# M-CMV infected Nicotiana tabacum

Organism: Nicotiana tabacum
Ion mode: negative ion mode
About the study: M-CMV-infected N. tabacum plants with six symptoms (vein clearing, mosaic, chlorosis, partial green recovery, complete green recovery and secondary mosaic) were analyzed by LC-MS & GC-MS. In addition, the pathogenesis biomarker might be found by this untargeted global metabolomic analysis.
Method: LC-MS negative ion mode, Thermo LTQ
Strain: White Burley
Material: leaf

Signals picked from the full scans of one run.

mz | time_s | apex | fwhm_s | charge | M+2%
333.1 | 141 | 1.0e3 | 3 | - | -
358.6 | 141 | 8.6e2 | 5 | - | -
282.5 | 141 | 1.2e3 | 8 | - | -
462.3 | 141 | 9.5e2 | 2 | - | -
485.2 | 141 | 8.6e2 | 2 | - | -
375.1 | 141 | 7.3e2 | 6 | - | -
378.9 | 141 | 6.6e2 | 8 | - | -
349.2 | 142 | 1.9e3 | 3 | - | -
272.3 | 142 | 6.6e2 | 4 | - | -
526.1 | 142 | 3.8e3 | 2 | 1 | -
356.2 | 143 | 1.4e3 | 3 | - | -
377.2 | 143 | 9.3e2 | 2 | - | -
458.2 | 143 | 7.3e2 | 6 | - | -
468.7 | 143 | 7.0e2 | 6 | - | -
536.3 | 143 | 6.8e2 | 12 | - | -
350.2 | 144 | 5.4e3 | 2 | 1 | -
222.8 | 144 | 4.4e3 | 39 | - | -
367.3 | 144 | 4.1e3 | 3 | - | -
390.1 | 144 | 2.2e3 | 2 | 1 | 28
414.2 | 144 | 1.1e3 | 2 | - | -
471.2 | 144 | 1.0e3 | 2 | - | -
431.1 | 144 | 9.2e2 | 3 | - | -
406.2 | 144 | 8.3e2 | 3 | - | -
736.9 | 144 | 7.6e2 | 3 | - | -
342.1 | 144 | 7.2e2 | 4 | - | -
322.9 | 144 | 2.9e3 | 2 | - | -
419.3 | 144 | 1.2e3 | 3 | - | -
446.3 | 144 | 8.3e2 | 4 | - | -
386.3 | 144 | 6.9e2 | 10 | - | -
498.2 | 144 | 6.7e2 | 7 | - | -
321.0 | 145 | 1.4e3 | 2 | - | -
362.1 | 145 | 1.0e3 | 2 | - | -
388.5 | 145 | 7.4e2 | 4 | - | -
333.3 | 145 | 6.6e2 | 2 | - | -
236.7 | 146 | 3.2e3 | 45 | - | -
254.5 | 146 | 2.3e3 | 39 | - | -
524.3 | 146 | 9.9e2 | 9 | - | -
441.4 | 146 | 8.8e2 | 2 | - | -
433.1 | 147 | 1.4e3 | 3 | - | -
282.5 | 147 | 8.6e2 | 3 | - | -
